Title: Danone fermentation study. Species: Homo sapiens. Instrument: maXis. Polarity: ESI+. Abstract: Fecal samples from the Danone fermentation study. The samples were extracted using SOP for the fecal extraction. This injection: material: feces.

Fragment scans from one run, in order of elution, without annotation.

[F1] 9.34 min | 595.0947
	310.3110 <100>
	117.0921 <57>
	108.0865 <54>
	175.1330 <48>
	593.5922 <48>
	87.0449 <38>
	311.3161 <33>
	593.5108 <33>
	233.1762 <29>
	327.3372 <29>
	137.1078 <25>
	186.1234 <24>
	224.1735 <20>
	447.2972 <19>
	389.2534 <16>
	81.0301 <16>
	215.1467 <16>
	115.0772 <15>
	99.0799 <14>
	166.1275 <13>
	101.0995 <12>
	157.1021 <11>
	157.1231 <11>
	309.3281 <11>
	563.3602 <11>
	195.8014 <10>
	159.1330 <9>
	289.2073 <9>
	505.3334 <8>
	448.3127 <8>
	195.1502 <8>
	272.1777 <7>
	253.8430 <7>
	564.3808 <7>
	487.3298 <7>
	291.2186 <7>

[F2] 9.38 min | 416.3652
	416.3659 <100>
	151.0752 <96>
	150.0690 <22>
	191.1076 <19>
	152.0794 <10>
	164.0852 <7>
	123.0797 <6>
	177.0918 <6>
	205.1247 <6>

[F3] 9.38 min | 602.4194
	213.0069 <100>
	197.0115 <86>
	247.0098 <61>
	380.2473 <58>
	228.9995 <57>
	438.2833 <56>
	117.0919 <53>
	214.9870 <53>
	99.0809 <48>
	196.9756 <48>
	198.9888 <47>
	267.0889 <47>
	81.0303 <45>
	313.1986 <44>
	389.2515 <43>
	447.3065 <40>
	232.9998 <39>
	175.1328 <38>
	233.1753 <38>
	231.0204 <37>
	599.4512 <33>
	198.0111 <33>
	194.9936 <32>
	244.1665 <31>
	273.1888 <31>
	186.1207 <29>
	302.2077 <28>
	178.9967 <27>
	273.6937 <27>
	438.7961 <27>
	583.8984 <25>
	230.0010 <23>
	117.0607 <23>
	210.9895 <23>
	291.2098 <23>
	496.3352 <23>

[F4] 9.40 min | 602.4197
	213.0068 <100>
	229.0016 <76>
	197.0133 <69>
	247.0137 <66>
	214.9853 <44>
	198.9948 <37>
	438.2862 <37>
	194.9969 <36>
	267.0891 <34>
	505.3377 <34>
	175.1336 <32>
	467.8071 <31>
	186.1177 <30>
	447.2948 <29>
	247.8265 <29>
	389.2558 <27>
	157.1241 <27>
	180.9796 <26>
	117.0924 <25>
	178.9990 <25>
	164.9829 <24>
	215.1420 <24>
	99.0777 <23>
	231.0139 <23>
	496.3266 <23>
	244.1696 <22>
	217.0042 <22>
	210.9846 <20>
	215.9826 <20>
	248.0140 <20>
	248.1710 <19>
	196.9753 <19>
	283.0858 <18>
	291.2153 <18>
	286.8590 <18>
	600.4678 <18>

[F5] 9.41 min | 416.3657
	416.3647 <100>
	151.0758 <69>
	191.1068 <17>
	150.0657 <14>
	177.0898 <9>
	152.0782 <7>
	192.1174 <4>
	123.0809 <4>
	153.0843 <4>
	352.9305 <3>
	121.0673 <3>
	122.0698 <3>
	149.0278 <3>

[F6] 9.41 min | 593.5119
	593.5106 <100>
	310.3124 <91>
	108.0853 <34>
	311.3141 <26>
	309.3256 <25>
	175.1310 <23>
	117.0921 <22>
	137.1069 <21>
	327.3325 <19>
	233.1768 <15>
	195.8062 <15>
	87.0433 <13>
	389.2538 <12>
	215.1488 <10>
	505.3284 <10>
	407.3085 <9>
	81.0305 <9>
	186.1264 <8>
	244.1667 <7>
	311.2162 <7>
	371.2477 <7>
	331.2300 <6>
	88.0496 <6>
	253.8553 <6>
	447.2866 <6>
	591.4529 <6>
	338.3455 <6>
	448.3022 <6>
	262.1938 <6>
	591.3633 <6>
	166.1261 <5>
	157.1241 <5>
	142.9423 <5>
	231.1706 <5>
	590.4796 <5>
	308.2961 <5>

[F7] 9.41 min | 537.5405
	282.2796 <100>
	537.5358 <48>
	281.2961 <19>
	299.3062 <18>
	283.2831 <18>

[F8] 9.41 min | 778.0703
	693.9904 <100>
	736.0406 <23>
	694.9949 <17>
	87.0447 <14>
	117.0903 <11>
	206.1380 <10>
	293.2063 <7>
	561.9732 <6>
	175.1335 <6>
	291.2182 <5>
	449.9625 <5>
	233.1784 <5>
	115.0746 <5>
	215.1583 <5>
	81.0298 <4>
	317.9331 <4>
	695.9901 <4>

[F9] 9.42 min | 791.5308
	791.5401 <100>
	789.5613 <55>
	87.0435 <40>
	99.0816 <31>
	117.0905 <25>
	789.0610 <22>
	235.1616 <21>
	157.1208 <19>
	233.1755 <19>
	204.1540 <18>
	788.5301 <17>
	264.1759 <16>
	121.0309 <14>
	175.1300 <14>
	115.0788 <14>
	101.0951 <13>
	206.1395 <13>
	179.9337 <13>
	717.4638 <13>
	133.0849 <12>
	331.2204 <12>
	215.1641 <12>
	769.5492 <11>
	101.0730 <10>
	251.1853 <10>
	517.8080 <10>
	81.0308 <10>
	430.2841 <10>
	789.4827 <10>
	787.5648 <9>
	606.7258 <9>
	749.5121 <9>
	261.1660 <9>
	737.4952 <9>
	173.1048 <9>
	284.1413 <9>

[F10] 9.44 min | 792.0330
	792.0340 <100>
	157.1237 <57>
	789.0499 <46>
	87.0447 <30>
	99.0797 <27>
	789.5573 <26>
	790.0481 <26>
	175.1314 <25>
	115.0763 <24>
	233.1723 <20>
	215.1680 <19>
	206.1431 <16>
	769.0339 <15>
	563.3895 <14>
	255.1547 <14>
	117.0892 <13>
	235.1586 <13>
	293.2033 <13>
	747.5112 <12>
	487.3224 <11>
	747.4664 <11>
	127.0806 <10>
	81.0306 <9>
	166.1267 <9>
	273.2078 <9>
	621.4165 <8>
	446.2454 <8>
	664.4487 <8>
	207.0216 <8>
	231.1346 <8>
	290.7233 <7>
	143.1031 <7>
	207.1230 <7>
	358.2603 <7>
	438.3162 <7>
	770.5188 <7>

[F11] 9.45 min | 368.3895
	368.3898 <100>
	366.1381 <37>
	88.0761 <2>
	102.0904 <2>
	362.0808 <2>
	109.1076 <2>
	285.0101 <2>
	365.1359 <2>

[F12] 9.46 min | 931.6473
	931.6455 <100>
	929.6635 <22>
	929.1710 <18>
	117.0919 <14>
	679.4584 <6>
	157.1028 <5>
	928.6328 <5>
	371.2488 <5>
	542.4070 <5>
	891.3207 <5>
	234.1773 <5>
	506.3472 <4>
	564.3703 <4>
	177.1129 <4>
	928.1885 <3>
	681.4813 <3>
	118.0960 <3>
	353.2429 <3>
	911.6301 <3>
	332.7343 <3>
	379.2204 <3>
	496.8307 <3>
	590.9668 <3>
	873.6165 <3>
	331.2329 <3>
	563.3563 <3>
	854.6481 <3>
	175.1379 <3>
	233.1747 <3>
	271.1436 <3>
	181.1214 <3>
	926.9953 <3>
	389.2566 <2>
	737.5089 <2>

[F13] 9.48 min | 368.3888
	368.3907 <100>
	366.1373 <24>
	130.1306 <3>
	154.1000 <2>
	336.7347 <2>
	101.0745 <2>
	270.3064 <2>
	150.0647 <2>
	102.0915 <2>
	151.1458 <2>
	298.9761 <1>
	326.1910 <1>
	242.2432 <1>
	83.0844 <1>
	84.0870 <1>
	258.9536 <1>
	294.0840 <1>
	284.3072 <1>
	333.2181 <1>
	248.1642 <1>
	149.1294 <1>
	175.1266 <1>
	366.3591 <1>

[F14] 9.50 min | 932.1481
	932.1490 <100>
	929.6669 <17>
	929.1677 <16>
	930.6417 <13>
	930.1780 <8>
	117.0913 <5>
	621.4182 <5>
	505.3376 <4>
	795.5477 <4>
	175.1330 <3>
	447.2952 <3>
	737.5062 <2>
	564.3909 <2>
	853.5822 <2>
	233.1739 <2>
	738.5100 <2>
	115.0760 <2>
	389.2715 <2>
	796.5473 <2>
	854.5880 <2>
	928.6476 <2>
	157.1280 <2>
	302.2082 <2>
	563.3807 <2>
	679.4620 <2>
	680.4717 <2>
	87.0450 <2>
	331.2085 <1>
	448.2871 <1>
	101.0936 <1>
	561.3654 <1>
	215.1496 <1>
	380.2467 <1>
	116.0773 <1>
	186.1219 <1>
	301.2044 <1>

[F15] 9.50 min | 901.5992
	901.5998 <100>
	899.6241 <23>
	899.1248 <22>
	87.0450 <15>
	879.0972 <13>
	878.5905 <7>
	203.1277 <6>
	99.0812 <5>
	117.0927 <5>
	897.6548 <4>
	233.1756 <3>
	898.6293 <3>
	879.6057 <3>
	258.1604 <3>
	316.2027 <3>
	331.2049 <3>
	534.3333 <3>
	880.1072 <3>
	417.2456 <2>
	850.5870 <2>
	255.1616 <2>
	359.2020 <2>
	175.1324 <2>
	273.1856 <2>
	662.4554 <2>
	81.0309 <2>
	707.4604 <2>
	157.1188 <2>
	287.1791 <2>
	186.1210 <2>
	295.1755 <2>
	850.0851 <2>
	515.2989 <2>
	899.0129 <2>
	204.1517 <2>
	313.2115 <2>

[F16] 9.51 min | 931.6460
	931.6461 <100>
	929.1686 <22>
	929.6709 <18>
	679.4634 <5>
	447.2906 <4>
	737.5062 <4>
	175.1317 <3>
	117.0915 <3>
	99.0807 <3>
	795.5298 <2>
	563.3768 <2>
	928.6495 <2>
	853.5978 <2>
	921.1494 <2>
	505.3355 <2>
	621.4144 <2>
	389.2548 <2>
	157.1210 <2>
	233.1754 <2>
	927.1859 <1>
	921.6608 <1>
	115.0744 <1>
	928.1519 <1>
	291.2119 <1>
	302.2061 <1>
	911.6222 <1>
	157.1023 <1>
	564.3766 <1>
	622.4178 <1>
	680.4744 <1>
	244.1691 <1>
	371.2434 <1>
	158.1225 <1>
	81.0315 <1>
	329.1946 <1>
	738.5075 <1>

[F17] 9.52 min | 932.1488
	932.1483 <100>
	929.6710 <21>
	929.1746 <15>
	930.1708 <12>
	930.6443 <9>
	679.4589 <3>
	795.5462 <3>
	175.1314 <3>
	117.0922 <3>
	447.2923 <3>
	737.5067 <3>
	621.4159 <3>
	853.5864 <2>
	99.0806 <2>
	505.3384 <2>
	233.1732 <2>
	928.6703 <2>
	563.3708 <1>
	87.0432 <1>
	929.5339 <1>
	911.6233 <1>
	928.1382 <1>
	920.6677 <1>
	186.1235 <1>
	930.5375 <1>
	928.1947 <1>
	81.0310 <1>
	389.2405 <1>
	921.6697 <1>
	564.3783 <1>
	331.2296 <1>
	680.4700 <1>
	371.2391 <1>
	921.1571 <1>
	506.3316 <1>

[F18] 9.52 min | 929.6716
	929.6710 <100>
	505.3334 <23>
	117.0904 <23>
	737.5040 <22>
	447.2932 <21>
	679.4604 <20>
	795.5438 <20>
	175.1342 <18>
	621.4158 <18>
	911.6261 <17>
	927.1952 <14>
	738.5133 <14>
	563.3798 <13>
	853.5883 <13>
	99.0784 <13>
	389.2509 <13>
	233.1720 <12>
	928.1549 <10>
	622.4294 <10>
	680.4639 <9>
	273.1894 <9>
	926.6817 <9>
	331.2093 <8>
	87.0430 <8>
	157.1224 <8>
	270.7085 <7>
	302.2094 <7>
	81.0322 <7>
	564.3837 <7>
	921.1629 <7>
	215.1441 <6>
	619.4120 <6>
	81.0684 <6>
	448.2957 <6>
	918.1840 <6>

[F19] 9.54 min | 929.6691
	929.6696 <100>
	117.0910 <31>
	679.4594 <31>
	621.4152 <30>
	175.1337 <27>
	505.3355 <27>
	795.5380 <25>
	737.4980 <24>
	389.2521 <24>
	563.3761 <18>
	99.0812 <17>
	680.4738 <16>
	447.2944 <16>
	796.5472 <16>
	927.1950 <16>
	233.1768 <15>
	926.6968 <15>
	853.5736 <12>
	738.5149 <11>
	854.5833 <11>
	503.3159 <10>
	429.2822 <9>
	564.3782 <9>
	448.2974 <8>
	445.2842 <8>
	622.4227 <8>
	911.6246 <8>
	893.6245 <8>
	157.1213 <7>
	255.1545 <7>
	506.3435 <7>
	565.3882 <7>
	137.1040 <6>
	623.4269 <6>

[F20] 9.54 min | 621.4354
	619.5241 <100>
	186.1244 <71>
	619.3723 <63>
	117.0916 <57>
	389.2503 <56>
	505.3346 <50>
	619.4149 <50>
	175.1319 <48>
	273.1918 <39>
	99.0808 <37>
	525.3555 <36>
	247.8306 <36>
	447.2907 <36>
	438.7959 <36>
	619.4491 <34>
	438.2847 <33>
	81.0321 <32>
	409.2795 <31>
	267.1720 <29>
	563.3789 <29>
	233.1759 <27>
	467.3112 <24>
	115.0746 <24>
	215.1496 <24>
	204.1492 <24>
	496.3188 <22>
	618.4543 <22>
	101.0968 <21>
	228.8166 <21>
	553.3542 <21>
	305.8758 <20>
	291.2154 <19>
	190.9018 <19>
	564.3808 <18>
	445.2853 <17>
	302.2072 <16>

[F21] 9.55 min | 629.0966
	629.0959 <100>
	317.1731 <10>
	625.5047 <7>
	215.1454 <7>
	247.8316 <7>
	117.0917 <7>
	447.2941 <7>
	626.5086 <7>
	563.3761 <6>
	175.1333 <5>
	267.1794 <5>
	505.3320 <5>
	186.1268 <5>
	81.0325 <5>
	87.0438 <4>
	99.0792 <4>
	283.2592 <4>
	286.8590 <4>
	621.4204 <3>
	389.2736 <3>
	438.2553 <3>
	305.8702 <3>
	233.1788 <3>
	325.2202 <3>
	627.1052 <3>
	495.3316 <3>
	525.3558 <3>
	467.8170 <2>
	101.0927 <2>
	248.1631 <2>
	273.1918 <2>

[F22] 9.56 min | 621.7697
	619.5269 <100>
	619.3651 <54>
	117.0894 <48>
	186.1250 <48>
	247.8339 <45>
	175.1332 <37>
	389.2522 <37>
	447.2869 <36>
	157.1051 <33>
	233.1749 <33>
	619.4385 <32>
	409.2671 <28>
	267.1762 <27>
	438.2931 <26>
	302.2093 <22>
	563.3764 <22>
	99.0794 <21>
	291.2107 <21>
	457.1943 <20>
	244.1698 <18>
	554.3745 <18>
	81.0307 <18>
	248.1604 <18>
	401.1335 <18>
	380.7490 <17>
	273.1877 <16>
	505.3329 <16>
	215.1451 <16>
	513.2479 <16>
	467.8094 <15>
	467.3112 <14>
	351.2232 <14>
	573.3672 <13>
	429.2786 <13>
	438.7853 <13>
	409.7757 <13>

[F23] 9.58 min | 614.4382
	175.1323 <100>
	117.0918 <84>
	108.0865 <82>
	233.1752 <63>
	215.1466 <60>
	195.1462 <43>
	273.1840 <42>
	157.1221 <39>
	99.0794 <39>
	166.1293 <38>
	87.0427 <30>
	137.1078 <30>
	81.0318 <27>
	186.1236 <27>
	389.2498 <26>
	204.1528 <25>
	195.8030 <24>
	505.3336 <24>
	115.0762 <22>
	447.2923 <22>
	244.1634 <21>
	611.3673 <17>
	262.1954 <17>
	611.4347 <16>
	611.4578 <16>
	234.1747 <16>
	331.2149 <15>
	101.0968 <15>
	251.1864 <15>
	185.1251 <15>
	279.1945 <14>
	196.1414 <13>
	302.2094 <13>
	291.2197 <13>
	317.8940 <13>
	309.2797 <13>

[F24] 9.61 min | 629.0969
	629.0950 <100>
	317.1738 <15>
	625.5032 <14>
	117.0908 <10>
	626.5051 <10>
	627.5055 <9>
	513.2588 <8>
	87.0460 <7>
	447.2915 <6>
	621.4229 <6>
	305.8730 <6>
	186.1259 <6>
	627.0961 <5>
	273.1809 <5>
	175.1364 <5>
	389.2404 <4>
	467.7960 <4>
	505.3414 <4>
	345.2039 <4>
	215.1463 <4>
	625.4515 <4>
	101.0968 <4>
	409.2698 <4>
	331.2232 <4>
	318.1801 <4>
	371.2386 <4>
	244.1694 <3>
	627.3376 <3>
	247.8325 <3>
	626.4078 <3>
	626.7350 <3>

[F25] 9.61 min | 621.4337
	619.5274 <100>
	619.3649 <53>
	619.4406 <39>
	117.0927 <36>
	175.1328 <30>
	409.2654 <30>
	438.2885 <27>
	247.8318 <27>
	447.3000 <26>
	505.3299 <25>
	563.3768 <22>
	273.1901 <20>
	467.3145 <19>
	389.2479 <18>
	506.3343 <17>
	99.0787 <17>
	81.0299 <17>
	115.0748 <16>
	410.2728 <16>
	244.1650 <15>
	248.1652 <15>
	351.2248 <14>
	457.1932 <14>
	215.1470 <14>
	467.8138 <13>
	313.1998 <13>
	525.3570 <13>
	267.1761 <12>
	429.2845 <12>
	573.3611 <12>
	331.2150 <12>
	371.2429 <12>
	233.1741 <12>
	195.1521 <11>
	342.2199 <11>
	513.2608 <10>

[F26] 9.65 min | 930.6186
	930.6171 <100>
	928.6448 <31>
	928.1501 <22>
	87.0442 <15>
	117.0924 <10>
	907.6186 <8>
	621.4164 <6>
	679.4550 <6>
	737.5067 <5>
	795.5467 <5>
	908.1203 <5>
	505.3341 <5>
	853.5969 <4>
	99.0789 <4>
	157.1201 <4>
	389.2486 <4>
	447.2985 <3>
	563.3784 <3>
	233.1746 <3>
	738.5060 <3>
	261.1679 <3>
	564.3754 <3>
	911.6234 <3>
	854.6037 <3>
	908.6352 <3>
	926.6706 <2>
	909.1385 <2>
	929.0583 <2>
	244.1622 <2>
	258.1644 <2>
	175.1365 <2>
	927.7010 <2>
	506.3382 <2>
	926.1706 <2>
	302.2095 <2>
	88.0431 <2>

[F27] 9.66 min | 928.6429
	928.6446 <100>
	87.0441 <67>
	925.6655 <34>
	907.6202 <32>
	926.6903 <26>
	203.1273 <26>
	926.1679 <21>
	908.1138 <17>
	795.5497 <15>
	879.0971 <15>
	389.2499 <14>
	117.0915 <14>
	175.1362 <14>
	909.1295 <13>
	853.5728 <12>
	99.0813 <12>
	81.0305 <12>
	563.3784 <11>
	621.4161 <10>
	679.4673 <10>
	845.0759 <10>
	417.2458 <9>
	101.0953 <9>
	737.5165 <9>
	359.2025 <9>
	429.2808 <9>
	291.2177 <8>
	908.6311 <8>
	505.3253 <7>
	923.9905 <7>
	447.2953 <7>
	157.1232 <7>
	506.3436 <6>
	313.2014 <6>
	487.3228 <6>

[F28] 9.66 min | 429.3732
	165.0914 <100>
	429.3777 <79>
	427.3043 <53>
	149.0967 <19>
	205.1239 <15>
	164.0854 <14>
	219.1388 <12>
	166.0950 <9>
	191.1088 <9>
	137.0988 <9>
	427.2610 <9>
	163.1103 <8>
	133.0994 <7>
	187.1132 <6>
	423.9748 <5>
	164.1138 <5>
	179.1148 <5>
	190.8974 <5>
	85.1022 <5>
	165.0441 <5>
	220.1426 <5>
	317.2536 <5>
	427.2233 <5>
	109.1069 <4>
	187.1477 <4>
	159.1187 <4>
	185.1362 <4>
	268.9771 <4>
	122.0961 <4>

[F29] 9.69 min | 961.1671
	961.1689 <100>
	959.6566 <25>
	958.6923 <20>
	958.1913 <18>
	959.1889 <10>
	117.0922 <5>
	87.0467 <4>
	795.5410 <4>
	737.5032 <3>
	621.4193 <3>
	958.6195 <3>
	957.6848 <3>
	679.4615 <3>
	99.0800 <3>
	796.5591 <3>
	118.0931 <2>
	175.1347 <2>
	853.5820 <2>
	957.1799 <2>
	447.3027 <2>
	738.5094 <2>
	115.0759 <2>
	958.0029 <2>
	445.2813 <2>
	911.6191 <2>
	912.6216 <2>
	186.1182 <2>
	917.5538 <2>
	793.5964 <2>
	958.5518 <1>
	313.1996 <1>
	563.3247 <1>
	563.3857 <1>
	233.1742 <1>
	302.7133 <1>
	389.7762 <1>

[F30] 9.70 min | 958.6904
	958.6916 <100>
	117.0924 <37>
	957.1644 <28>
	175.1311 <26>
	679.4596 <21>
	956.6935 <19>
	955.7250 <18>
	795.5354 <18>
	911.6404 <16>
	99.0820 <16>
	108.0833 <16>
	680.4669 <14>
	853.6151 <14>
	233.1725 <14>
	505.3400 <14>
	737.4963 <13>
	157.1268 <13>
	621.4108 <12>
	955.9666 <12>
	735.4796 <12>
	273.1840 <11>
	956.5916 <11>
	956.6302 <11>
	955.1917 <10>
	956.2126 <10>
	955.6188 <10>
	331.2096 <10>
	622.4240 <10>
	101.0984 <10>
	447.2953 <9>
	738.5043 <9>
	872.6022 <9>
	81.0334 <9>
	389.2534 <9>
	677.4564 <9>
	176.1385 <9>

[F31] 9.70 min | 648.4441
	337.1044 <100>
	648.4460 <75>
	338.1079 <11>
	117.0898 <10>
	244.1665 <8>
	608.4322 <6>
	247.8336 <5>
	646.4445 <4>
	267.1768 <4>
	645.5632 <4>

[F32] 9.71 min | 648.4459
	337.1057 <100>
	648.4435 <99>
	338.1120 <13>
	305.8740 <10>
	325.2202 <6>
	247.8304 <6>
	621.4173 <6>
	646.4650 <5>
	608.4189 <5>
	81.0314 <4>
	175.1344 <4>
	645.5105 <4>

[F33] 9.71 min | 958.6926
	958.6954 <100>
	737.5003 <33>
	955.7196 <27>
	117.0928 <26>
	853.6005 <23>
	175.1324 <22>
	621.4203 <20>
	563.3747 <17>
	956.2100 <17>
	505.3332 <15>
	679.4600 <13>
	795.5463 <13>
	854.5871 <13>
	680.4652 <13>
	233.1750 <11>
	99.0792 <11>
	956.6816 <10>
	389.2553 <10>
	956.3260 <10>
	955.3394 <10>
	956.6074 <10>
	215.1407 <9>
	738.5228 <9>
	911.6094 <9>
	956.9893 <9>
	873.0969 <9>
	911.6503 <9>
	101.0952 <8>
	81.0322 <8>
	956.7267 <8>
	561.3604 <8>
	796.5188 <8>
	855.5807 <8>

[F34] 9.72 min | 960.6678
	960.6674 <100>
	958.6926 <23>
	958.1882 <20>
	117.0921 <4>
	175.1321 <3>
	737.5026 <3>
	795.5444 <3>
	505.3358 <3>
	621.4218 <3>
	911.6293 <2>
	679.4608 <2>
	957.6724 <2>
	738.5134 <2>
	677.4423 <2>
	447.2940 <2>
	563.3747 <2>
	956.7053 <2>
	853.5795 <2>
	233.1747 <1>
	957.1935 <1>
	950.6906 <1>
	680.4670 <1>
	99.0813 <1>
	958.3765 <1>
	389.2569 <1>
	503.3195 <1>
	958.5851 <1>
	796.5510 <1>
	244.1693 <1>

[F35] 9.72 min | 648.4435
	648.4429 <100>
	337.1030 <38>
	338.1046 <10>
	447.2964 <7>
	117.0901 <6>
	175.1348 <6>
	438.7890 <4>
	267.1816 <4>
	273.1863 <4>
	325.2207 <4>
	215.1468 <4>
	101.0692 <4>
	389.2465 <3>
	646.7161 <3>
	646.4473 <3>
	331.2185 <3>
	244.1722 <3>
	448.2989 <3>
	466.8072 <3>
	641.4500 <3>
	233.1742 <3>
	81.0267 <3>
	467.3042 <2>
	409.2685 <2>
	646.1057 <2>
	505.3281 <2>
	456.3202 <2>
	446.2814 <2>
	496.3181 <2>

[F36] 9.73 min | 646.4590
	337.1080 <100>
	117.0908 <33>
	81.0318 <28>
	186.1256 <28>
	175.1338 <22>
	448.2937 <22>
	505.3363 <20>
	101.0724 <18>
	445.2751 <17>
	563.3726 <17>
	641.1314 <16>
	458.3140 <15>
	247.8315 <15>
	380.2473 <14>
	305.8741 <14>
	438.2888 <13>
	337.0628 <13>
	389.2555 <12>
	273.1899 <12>
	621.4215 <12>
	644.4952 <12>
	447.2900 <12>
	330.2087 <11>
	157.1259 <11>
	271.1521 <11>
	467.3156 <11>
	644.4451 <11>

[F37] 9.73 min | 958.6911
	958.6913 <100>
	117.0904 <17>
	795.5476 <16>
	957.1832 <15>
	737.5050 <13>
	679.4639 <13>
	505.3336 <11>
	955.7153 <11>
	738.5114 <10>
	956.2286 <10>
	853.5898 <10>
	563.3792 <9>
	447.2976 <8>
	175.1335 <8>
	99.0815 <8>
	956.7179 <8>
	621.4190 <8>
	796.5446 <7>
	331.2112 <7>
	115.0764 <7>
	854.5892 <6>
	949.6743 <6>
	680.4696 <5>
	912.6296 <5>
	955.9919 <5>
	911.6307 <4>
	389.2500 <4>
	244.1692 <4>
	445.2775 <4>
	233.1771 <3>
	87.0440 <3>

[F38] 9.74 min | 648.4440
	648.4442 <100>
	337.1047 <90>
	563.3732 <6>
	505.3350 <6>
	338.1080 <6>
	215.1467 <6>
	117.0914 <6>
	438.2871 <5>
	81.0316 <5>
	380.2520 <5>
	646.7903 <5>
	186.1244 <5>
	447.2953 <5>
	99.0801 <4>
	645.5565 <4>
	286.8599 <4>
	233.1743 <4>
	371.2433 <4>

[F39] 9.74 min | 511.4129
	511.4121 <100>
	227.1399 <23>
	254.2501 <21>
	282.2799 <17>
	509.5022 <16>
	508.5724 <9>
	142.9385 <8>
	255.2488 <8>
	283.2809 <6>
	281.2929 <6>
	310.3123 <6>
	271.2735 <3>
	299.3197 <3>
	300.3043 <3>
	200.1578 <3>
	226.2196 <3>
	121.1016 <2>
	213.0106 <2>
	234.9689 <2>
	284.2875 <2>
	190.8899 <2>
	225.8284 <2>
	283.2145 <2>
	197.1134 <2>
	281.1780 <2>
	509.2144 <2>
	93.0712 <2>
	102.1311 <2>
	107.9685 <2>
	242.2581 <2>
	299.2938 <2>
	361.1947 <2>
	467.2248 <2>
	138.0473 <2>
	201.9967 <2>
	282.2136 <2>

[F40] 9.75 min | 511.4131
	511.4129 <100>
	254.2471 <18>
	509.5029 <13>
	227.1427 <11>
	282.2824 <9>
	142.9379 <6>
	255.2525 <6>
	271.2756 <4>
	228.1455 <3>
	508.5836 <3>
	281.2951 <2>
	299.3048 <2>
	228.1101 <2>
	283.1759 <2>
	496.3878 <2>
	160.9489 <2>
	256.2661 <2>
	337.1060 <2>
	226.2156 <2>
	175.9560 <2>
	508.4768 <2>
	369.2239 <1>
	89.0580 <1>
	107.0687 <1>
	509.3713 <1>
	175.1258 <1>
	265.1441 <1>
	283.2868 <1>
	477.3708 <1>
	465.3795 <1>
	509.4251 <1>
	123.1156 <1>
	469.2434 <1>
	142.9200 <1>
	208.0644 <1>
	227.1133 <1>
